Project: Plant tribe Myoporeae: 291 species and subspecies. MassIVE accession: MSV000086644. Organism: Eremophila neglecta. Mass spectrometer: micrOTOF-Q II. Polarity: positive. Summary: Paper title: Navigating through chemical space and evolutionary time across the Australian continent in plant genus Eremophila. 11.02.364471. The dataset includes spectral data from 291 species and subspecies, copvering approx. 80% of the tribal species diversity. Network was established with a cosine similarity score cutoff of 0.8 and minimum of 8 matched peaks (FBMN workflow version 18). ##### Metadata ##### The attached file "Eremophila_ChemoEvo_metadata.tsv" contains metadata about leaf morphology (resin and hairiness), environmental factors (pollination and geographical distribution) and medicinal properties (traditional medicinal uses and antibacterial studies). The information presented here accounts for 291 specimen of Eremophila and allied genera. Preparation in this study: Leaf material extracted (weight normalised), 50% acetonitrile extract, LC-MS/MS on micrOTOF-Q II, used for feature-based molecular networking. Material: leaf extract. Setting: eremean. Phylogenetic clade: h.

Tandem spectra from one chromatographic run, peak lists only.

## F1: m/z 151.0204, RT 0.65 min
         m/e    rel. int.
=========================
      66.018           35
      67.020            4
      68.982          100
      69.981           14
      70.979           17
      71.960            4
      82.013           23
      86.992           27
      96.990           19
      97.990            6
      98.986            6
     105.003            8
     109.059            4
     110.008           60
     111.009            9
     112.005            6
     128.016           18
     146.054            4

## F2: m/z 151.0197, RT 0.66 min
         m/e    rel. int.
=========================
      66.018           33
      67.019            6
      68.016            3
      68.982          100
      69.983           10
      70.979           11
      82.014           23
      86.994           16
      87.995            2
      88.989            6
      96.992            7
      98.988            2
     100.021            3
     102.022            2
     105.001            5
     110.009           53
     111.012            8
     112.008            6
     128.019           23
     129.024            4
     130.017            4
     146.025            3

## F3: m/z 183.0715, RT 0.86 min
         m/e    rel. int.
=========================
      61.029            8
      63.001            5
      67.053            4
      69.033          100
      71.052            4
      71.073            6
      73.029            5
      81.034            8
      81.067            4
      83.047           35
      85.029           29
      86.096            8
      87.042            6
      91.055            5
      98.983            6
      99.043            6
     103.071            4
     111.044            4
     121.021            5
     123.045            4
     136.079            5

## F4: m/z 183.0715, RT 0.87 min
         m/e    rel. int.
=========================
      61.030           11
      65.069            4
      69.033          100
      70.039            6
      71.010            6
      71.047            7
      73.028            7
      77.046            4
      81.039            5
      83.048           37
      85.029           38
      86.096            5
      87.043            8
      91.054           10
      99.045           11
     103.038            5
     107.053            5
     111.044            6
     123.042            5

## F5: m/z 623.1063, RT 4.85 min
         m/e    rel. int.
=========================
      71.055            6
     141.023            5
     163.042           14
     191.069            7
     271.059          100
     271.143            6
     272.062           23
     287.052            6
     325.084            6
     447.091            6
     447.177            6
     496.876            6

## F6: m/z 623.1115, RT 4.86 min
         m/e    rel. int.
=========================
     163.040           17
     175.048            4
     271.060          100
     272.065           20
     273.063            5
     325.088            6
     447.095            5
     459.125            8
     623.118           27

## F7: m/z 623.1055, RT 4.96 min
         m/e    rel. int.
=========================
     141.014            6
     163.038            7
     264.090            5
     271.061          100
     272.068           15
     280.177            5
     325.084            4
     447.099           12
     448.102            9

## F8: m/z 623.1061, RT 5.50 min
         m/e    rel. int.
=========================
     127.052            4
     163.036           19
     164.059            5
     271.060          100
     272.062           18
     272.111            4
     317.072            6
     325.091           12
     447.096           13

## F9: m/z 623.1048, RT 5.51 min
         m/e    rel. int.
=========================
     129.052            3
     154.051            3
     163.038           12
     163.084            4
     207.136            3
     271.060          100
     271.183            3
     272.067           16
     297.113            3
     325.096            4
     447.102            7

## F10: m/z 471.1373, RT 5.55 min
         m/e    rel. int.
=========================
      71.049           38
      75.983            6
      85.029           31
     123.058            6
     129.054           17
     147.061           10
     163.038          100
     164.040            9
     207.136           13
     325.088           10
     326.130            5

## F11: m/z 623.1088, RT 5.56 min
         m/e    rel. int.
=========================
      71.049            3
      85.029            3
     129.056            7
     141.015            3
     163.038           34
     164.042            2
     177.041            2
     271.059          100
     272.060           16
     273.061            2
     315.085            2
     317.057            3
     325.091           18
     326.079            3
     447.103           10
     447.154            6
     448.091            3
     449.069            2
     471.140            3
     471.212            2
     479.119            5
     623.115           19

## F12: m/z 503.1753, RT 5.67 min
         m/e    rel. int.
=========================
      78.045            5
      85.027           11
     137.060          100
     138.062           13
     139.060            6
     160.956            4
     161.057           20
     175.075           35
     176.077            4
     187.072           11
     199.077           11
     251.106           11
     261.085            5
     279.100           23
     291.097           15
     292.111            6
     295.124            6
     311.130           52
     312.130           12
     323.128           16

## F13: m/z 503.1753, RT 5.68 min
         m/e    rel. int.
=========================
      69.027            3
      85.027            3
      97.026            3
     137.060          100
     138.066            8
     149.063            3
     161.060           16
     175.076           28
     176.084            4
     187.077           11
     199.076            7
     251.108            9
     279.099           20
     280.101            3
     291.112            5
     292.107            4
     296.122            3
     311.132           32
     312.133            9
     323.129            8
     324.133            5
     341.153            3

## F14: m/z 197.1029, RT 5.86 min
         m/e    rel. int.
=========================
      77.041            7
      79.053           10
      81.070           12
      83.085            7
      91.054           42
      93.071           26
      94.074            7
      95.080            8
     103.052            7
     105.070           64
     107.087           48
     109.103           12
     119.047            6
     119.084           13
     133.100          100
     134.100            7
     135.077            6
     135.115           13
     137.061            6
     149.110            8
     161.095           26
     179.104           38

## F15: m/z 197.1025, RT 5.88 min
         m/e    rel. int.
=========================
      67.053           12
      77.038           13
      79.055           14
      81.070            8
      91.055           48
      93.068           34
      95.048           16
      95.083            6
     105.071           55
     107.085           65
     109.068           10
     109.100            8
     119.046            7
     119.085           10
     133.101          100
     134.105           24
     135.111           17
     137.093           10
     161.095           26
     162.112            6
     179.110           24
     180.107            8

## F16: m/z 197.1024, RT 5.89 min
         m/e    rel. int.
=========================
      67.053           12
      77.037           11
      79.053           14
      81.068           18
      91.054           46
      93.070           38
      95.048           16
     105.070           68
     107.086           77
     108.091            8
     109.101            9
     119.047            8
     119.086            9
     121.066            9
     131.087           11
     133.101          100
     134.108           10
     135.113            9
     137.101           10
     151.114            9
     161.097           25
     179.107           30

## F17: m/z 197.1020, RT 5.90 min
         m/e    rel. int.
=========================
      67.055           16
      79.055           15
      81.069            9
      91.055           41
      93.071           28
      95.047           14
      95.085            7
     105.069           67
     106.074           10
     107.085           92
     108.085            6
     109.064           10
     109.102           18
     119.050            6
     119.086           12
     121.063           14
     131.086            6
     133.101          100
     134.103           12
     135.117           13
     161.100           12
     179.109           27

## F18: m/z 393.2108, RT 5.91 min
         m/e    rel. int.
=========================
      93.067            4
     107.086            6
     135.119            9
     161.108            5
     179.107           16
     180.110            7
     197.117          100
     198.118           13
     339.155            5

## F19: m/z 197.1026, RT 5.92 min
         m/e    rel. int.
=========================
      77.039           12
      79.055            9
      81.068            8
      91.054           44
      92.057            7
      93.071           22
      95.047           12
      95.084            7
     105.069           51
     107.085           71
     108.087            8
     109.101           11
     117.069            9
     119.084           19
     131.086            8
     133.101          100
     134.109            8
     135.089            8
     135.115           13
     137.091           10
     161.096           14
     179.106           26

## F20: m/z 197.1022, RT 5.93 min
         m/e    rel. int.
=========================
      65.038            9
      77.038            9
      79.053           23
      81.068           18
      91.056           58
      92.058            7
      93.071           34
      95.047           24
      95.089            7
     105.069           61
     106.073            9
     107.086           76
     109.099           10
     113.059            7
     119.085           13
     123.043           10
     133.101          100
     134.103           11
     135.118           26
     151.109            7
     161.095           32
     179.106           23

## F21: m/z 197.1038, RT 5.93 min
         m/e    rel. int.
=========================
      67.055           11
      77.040            9
      79.055           17
      81.072           15
      91.054           49
      93.069           40
      95.049           16
     105.070           86
     106.072            9
     107.085           83
     109.062            9
     109.103           14
     117.069            9
     119.087           22
     121.062           10
     123.118           12
     133.101          100
     134.104           12
     135.078            7
     135.119            8
     161.094           27
     179.108           35

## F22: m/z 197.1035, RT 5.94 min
         m/e    rel. int.
=========================
      67.054           10
      77.037            6
      79.053           13
      81.070            9
      91.055           39
      93.069           28
      95.049           15
     105.071           40
     107.046            5
     107.085           69
     108.102            5
     109.102           10
     119.085           13
     121.068            5
     123.041            7
     131.088            6
     133.101          100
     134.103           10
     135.118            9
     146.074            6
     161.097           14
     179.105           18

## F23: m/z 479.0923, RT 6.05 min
         m/e    rel. int.
=========================
      69.029            2
      97.026            3
     145.028            3
     163.038          100
     164.045           14
     181.047            9
     307.081            2
     317.065           47
     318.066            6
     325.092           23
     326.087            4

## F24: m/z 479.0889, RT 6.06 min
         m/e    rel. int.
=========================
      97.029            4
     135.045            2
     163.039          100
     164.042           14
     181.050            7
     182.057            2
     259.060            4
     317.064           59
     318.072           11
     325.091           26
     326.099            5
     363.162            2

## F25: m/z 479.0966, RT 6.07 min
         m/e    rel. int.
=========================
      85.028            3
      93.089            3
      97.027            5
     137.057            3
     163.039          100
     164.042           10
     165.036            3
     181.048            4
     317.064           96
     318.069           13
     319.063            3
     325.093           24
     326.092            5

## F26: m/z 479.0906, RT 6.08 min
         m/e    rel. int.
=========================
      89.039            4
     131.056            4
     150.060            4
     163.038           94
     164.042            7
     303.047            5
     317.065          100
     318.064           19
     318.175            4
     325.087           23

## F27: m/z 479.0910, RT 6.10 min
         m/e    rel. int.
=========================
     163.038           91
     163.111            4
     164.043            9
     181.053            7
     303.051            5
     317.067          100
     318.069           16
     319.065            4
     325.088           31
     326.090            8
     337.096            4

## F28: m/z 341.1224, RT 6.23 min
         m/e    rel. int.
=========================
     133.068            7
     137.060          100
     138.062           10
     161.060           24
     175.074           31
     177.055           12
     187.071           15
     191.078            6
     199.078           10
     200.068            6
     219.078           21
     231.087           12
     247.074            7
     251.107           29
     252.110            8
     259.077            6
     263.108           14
     279.101           23
     280.105            8
     291.101           13
     292.106           10
     308.102            7

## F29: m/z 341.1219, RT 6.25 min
         m/e    rel. int.
=========================
     105.071            6
     133.063            6
     137.059          100
     138.061            4
     161.061           13
     175.075           16
     187.074           12
     191.085            4
     199.072            8
     219.077           12
     220.093            6
     231.079            5
     232.097            4
     247.074            9
     251.106           24
     259.082            6
     260.076            9
     263.101           10
     277.081            4
     279.098           10
     291.102            9
     292.106            7

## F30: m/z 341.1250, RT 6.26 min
         m/e    rel. int.
=========================
     133.062            8
     137.060          100
     138.066            7
     161.061           19
     175.077           19
     187.074           10
     199.076           10
     219.081           10
     220.083            7
     231.082           10
     247.072            9
     248.081            7
     251.111           38
     259.076            7
     263.109            8
     264.079            7
     277.087            7
     279.102           15
     280.108            6
     291.096           13
     291.137            7
     292.109            7

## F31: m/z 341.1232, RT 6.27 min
         m/e    rel. int.
=========================
     105.069            7
     133.065            7
     137.060          100
     138.063            7
     147.077            6
     161.058           17
     175.074           23
     187.076           17
     199.076            9
     219.078           13
     231.078            5
     247.081            5
     248.080            8
     251.107           29
     252.110           10
     259.067            8
     263.108            6
     279.097           17
     280.111            8
     291.101            8
     293.111            5
     311.127            8

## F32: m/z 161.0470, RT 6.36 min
         m/e    rel. int.
=========================
      62.010            4
      63.025            7
      63.044            5
      77.042            6
      79.053            7
      89.039          100
      90.041            7
     103.051            7
     107.048            4
     117.035           41
     118.042            6
     128.953            5
     135.042           20
     145.045            5

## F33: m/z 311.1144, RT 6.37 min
         m/e    rel. int.
=========================
     105.031           11
     129.069           10
     131.045           12
     137.062           63
     138.065           10
     155.044           13
     156.052            9
     160.099            9
     163.038           11
     164.042            9
     187.077           10
     191.086           44
     192.087           12
     219.080           71
     220.084           19
     236.091           16
     247.073           14
     251.106          100
     252.106           11
     253.108           10
     279.103           17
     280.114           11

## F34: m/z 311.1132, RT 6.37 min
         m/e    rel. int.
=========================
     105.068            9
     131.047           12
     137.059           65
     138.061           13
     145.048            8
     149.056            8
     161.059           18
     163.070            8
     187.077           15
     191.086           42
     192.089           11
     208.086           10
     218.111           10
     219.080           62
     220.088           12
     236.082           12
     247.076           31
     251.108          100
     252.109           13
     264.076           15
     279.101           13
     280.102            9

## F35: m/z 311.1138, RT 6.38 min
         m/e    rel. int.
=========================
     103.058            7
     107.056            8
     129.069            8
     137.060           52
     155.049            7
     159.080           11
     161.059           21
     163.038            7
     187.072            9
     191.088           14
     219.080           43
     220.079            9
     233.090            8
     236.079            9
     247.079           15
     248.080            8
     251.105          100
     252.112           21
     279.101           15
     280.092            7
     281.083           12
     296.154            7

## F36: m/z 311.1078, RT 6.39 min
         m/e    rel. int.
=========================
      91.054            7
     137.060           64
     149.056            9
     159.080            7
     161.056            8
     163.041           15
     187.074           17
     191.082           21
     191.110           13
     219.081           44
     220.082           20
     221.095            8
     229.105            6
     236.081           16
     247.073           17
     248.084            8
     251.107          100
     252.110           19
     264.080            7
     279.097           15
     280.104            8
     296.107            9

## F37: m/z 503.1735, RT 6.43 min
         m/e    rel. int.
=========================
      69.035            9
      81.033            7
      85.027           16
      97.031            7
     131.049            8
     137.060          100
     138.106            7
     147.074            7
     161.061           11
     163.078            8
     175.075           63
     176.079            8
     177.054           12
     187.074           11
     199.076           15
     279.105           19
     291.105           16
     292.107           11
     311.129           26
     312.134            7
     323.130           35
     324.126            9

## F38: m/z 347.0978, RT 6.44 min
         m/e    rel. int.
=========================
      79.056            7
      83.048            4
     103.054           17
     107.051           13
     107.128            4
     131.049          100
     132.047            7
     135.044           13
     145.085            4
     153.048            5
     163.037           15
     164.041            6
     327.208            4

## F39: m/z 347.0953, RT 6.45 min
         m/e    rel. int.
=========================
      79.058            7
     103.053           17
     107.048           15
     131.049          100
     132.055           12
     135.043            8
     163.039           15
     164.044            4
     181.054            4
     251.153            4

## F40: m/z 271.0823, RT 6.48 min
         m/e    rel. int.
=========================
      74.059            3
      77.038           39
      77.071            3
      79.053           16
      91.055           40
      93.070           96
      94.072            8
      95.054            3
     103.054          100
     104.058            9
     105.034           47
     121.066           94
     122.069            7
     123.041            3
     130.964            3
     131.047           11
     149.059            4
     211.114            4

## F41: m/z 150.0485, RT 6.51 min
         m/e    rel. int.
=========================
      53.039            6
      65.039            9
      77.038          100
      78.041            9
      79.055            8
      81.047            4
      91.054           46
      92.058           12
      93.072           20
      95.051            6
     103.054           13
     105.048            6

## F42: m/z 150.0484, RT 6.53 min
         m/e    rel. int.
=========================
      77.039          100
      78.042           23
      79.055           13
      91.055           76
      92.061            7
      93.069           13
      94.074            5
      95.049            9
     102.045            5
     103.053           23
     105.047           11
     121.069            5

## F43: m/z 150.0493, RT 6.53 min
         m/e    rel. int.
=========================
      62.014            3
      65.037            5
      76.996            3
      77.038          100
      78.043            9
      79.057            4
      81.031            6
      91.055           53
      92.058            8
      93.071           12
      94.074            5
      95.046            7
     103.056           14
     105.057            8

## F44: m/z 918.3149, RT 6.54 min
         m/e    rel. int.
=========================
     103.052            3
     121.065            3
     131.051            6
     149.060           14
     181.075            3
     253.088           22
     271.097          100
     272.103           18
     311.116            3
     415.139           10
     416.145            3
     433.146           30
     434.150           10
     435.150            3
     468.187           58
     469.187           17

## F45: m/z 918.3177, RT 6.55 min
         m/e    rel. int.
=========================
     149.058           16
     150.065            3
     253.087           19
     254.090            3
     271.097          100
     272.099           18
     309.114            3
     415.135            9
     433.146           53
     434.151           13
     435.161            3
     467.499            4
     468.183           60
     469.182           18
     470.175            3

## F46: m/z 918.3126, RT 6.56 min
         m/e    rel. int.
=========================
     121.062            3
     131.045            5
     149.059           18
     150.058            3
     253.087           29
     254.085            7
     271.098          100
     272.102           20
     415.136            6
     416.146            4
     433.147           60
     434.147           18
     468.185           85
     469.193           16
     470.202            5

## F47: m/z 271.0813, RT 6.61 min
         m/e    rel. int.
=========================
      77.038           33
      78.047            2
      79.054           20
      81.034            2
      91.055           43
      93.070           89
      94.076            7
      95.050            4
     103.054           98
     104.058            6
     105.035           35
     106.039            2
     121.065          100
     122.067            9
     123.043            4
     131.051           10
     149.058           12

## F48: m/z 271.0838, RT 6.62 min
         m/e    rel. int.
=========================
      77.039           34
      79.053           19
      80.055            2
      81.032            4
      91.054           55
      92.057            4
      93.070           99
      94.075            6
      95.048            5
     103.055          100
     103.135            3
     104.055           11
     105.034           33
     106.036            4
     121.065           93
     122.071            4
     123.041            3
     123.062            3
     131.049            8
     149.060            7
     207.874            2

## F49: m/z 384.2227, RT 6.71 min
         m/e    rel. int.
=========================
      71.050           18
     137.164            5
     161.096           19
     173.057            6
     187.076           11
     189.095            7
     189.165            5
     197.121            5
     199.123            5
     205.068            5
     225.132            7
     267.174           16
     268.181            6
     285.189           13
     285.238            5
     295.166           12
     313.177          100
     314.178           28
     331.193            9

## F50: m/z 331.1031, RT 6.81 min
         m/e    rel. int.
=========================
      69.032            4
      77.041            3
      79.055            2
      81.069            8
      91.054            7
     103.055           16
     109.064           10
     119.049            9
     131.049          100
     132.052            9
     137.059            7
     149.061            3
     165.056            6
     187.079            2

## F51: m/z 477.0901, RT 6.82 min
         m/e    rel. int.
=========================
      85.030            3
     105.035           15
     109.029            5
     123.044            4
     131.047            2
     145.056            3
     149.060            4
     165.061            3
     195.060            4
     249.077            9
     267.098            5
     286.210            2
     301.072          100
     301.213            3
     302.072           16
     303.081            3

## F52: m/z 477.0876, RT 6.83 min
         m/e    rel. int.
=========================
      97.028            2
     105.032           13
     109.029            3
     123.042            4
     127.035            3
     131.048            6
     149.061            3
     177.056            3
     249.073            8
     267.083            6
     301.071          100
     302.073           21
     303.068            2

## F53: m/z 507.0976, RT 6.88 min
         m/e    rel. int.
=========================
     121.099            7
     131.048           44
     165.061            6
     169.118            5
     187.052            5
     331.086          100
     332.080           22
     332.134            9
     333.093            5

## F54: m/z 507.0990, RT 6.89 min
         m/e    rel. int.
=========================
     131.051           22
     149.054            7
     165.048            5
     177.058            4
     293.135            4
     331.079          100
     332.081           24
     332.154            4
     476.706            4

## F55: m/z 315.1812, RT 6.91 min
         m/e    rel. int.
=========================
      91.055            7
     103.053           41
     108.055            5
     109.063            6
     119.059           11
     131.050          100
     132.053           46
     147.046           14
     159.092            9
     172.088            6
     173.094           14
     186.097           10
     187.111           10
     189.089            6
     201.096            8
     201.127           10
     229.123            6
     245.152            6

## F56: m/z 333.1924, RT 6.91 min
         m/e    rel. int.
=========================
      81.069           15
      91.053           17
     103.053           20
     104.055           11
     109.064            6
     119.053            9
     131.050          100
     132.051           25
     137.063           12
     138.063            8
     147.042           10
     149.058            6
     161.099           14
     171.073            9
     173.095           10
     177.100            7
     185.125            6
     187.121            6
     189.093           11
     201.131            7
     217.157            6
     229.121           12

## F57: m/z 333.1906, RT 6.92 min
         m/e    rel. int.
=========================
      81.069            7
      92.059            7
     103.054            6
     109.062           12
     119.090            6
     131.048          100
     132.052           25
     147.045            8
     161.096           10
     173.094           18
     177.089            6
     178.098            5
     187.120           10
     189.095           21
     190.093            7
     191.105            6
     199.131            8
     201.132           12
     202.124            6
     213.133            7
     229.121           18
     237.122            8

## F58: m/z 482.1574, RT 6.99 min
         m/e    rel. int.
=========================
      85.028            4
      97.032            3
     105.033          100
     105.079            3
     106.033            7
     109.028            7
     123.044           12
     127.038           15
     145.051           10
     151.074            5
     161.060            5
     179.072           20
     180.073            4
     197.081           38
     198.088            5
     215.087            7
     216.104            3
     249.075           40
     250.079            5
     267.085           44
     268.096           10
     445.206            4

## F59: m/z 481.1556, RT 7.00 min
         m/e    rel. int.
=========================
      85.026            9
      97.029           13
     105.034          100
     106.037            9
     109.029            6
     109.067            6
     123.045           20
     127.037           20
     145.047           17
     149.057            4
     151.089            5
     165.053            5
     179.070           24
     197.081           34
     198.108            6
     215.094            9
     249.074           52
     250.079            7
     267.087           46
     268.093            7
     301.069            5
     303.083            4

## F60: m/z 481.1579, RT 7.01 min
         m/e    rel. int.
=========================
      85.029            7
      97.027           11
      97.051            4
      99.044            4
     105.033          100
     106.037            8
     109.028            9
     109.066            5
     123.043           17
     127.037           18
     127.076            4
     137.060            3
     145.050           12
     179.071           19
     180.073            4
     197.082           29
     215.090           13
     231.066            4
     249.077           47
     250.083            6
     267.086           50
     268.090            9

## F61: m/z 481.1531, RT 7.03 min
         m/e    rel. int.
=========================
      85.031            7
      97.031            4
     105.034          100
     106.035           10
     109.029           12
     110.050            3
     123.045           25
     127.038           17
     145.052            9
     151.076            8
     164.041            3
     179.073           30
     180.072            6
     197.081           28
     198.079            5
     215.095            7
     216.081            3
     249.076           66
     250.079           10
     267.087           48
     268.092            5
     301.076            3

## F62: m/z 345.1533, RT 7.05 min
         m/e    rel. int.
=========================
      71.051            9
     125.079            6
     172.048            6
     173.095            7
     189.051            7
     191.063            9
     197.098            8
     199.080            7
     199.108           11
     200.083            7
     202.085            8
     213.089           13
     227.109           16
     229.116            8
     241.128            7
     243.103            7
     267.099            6
     271.099           15
     283.171           13
     309.209            6
     327.158          100
     328.163           37

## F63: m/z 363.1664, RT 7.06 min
         m/e    rel. int.
=========================
      71.046            6
      97.095            6
     147.086            5
     175.078            5
     199.110            5
     213.089            6
     215.068            5
     219.066            5
     227.110            8
     229.107            6
     267.138            9
     271.089           10
     281.187            6
     283.189            6
     299.166            8
     309.139           12
     327.159          100
     328.177           17
     329.193            6
     345.167           29
     346.177            7
     346.268            6
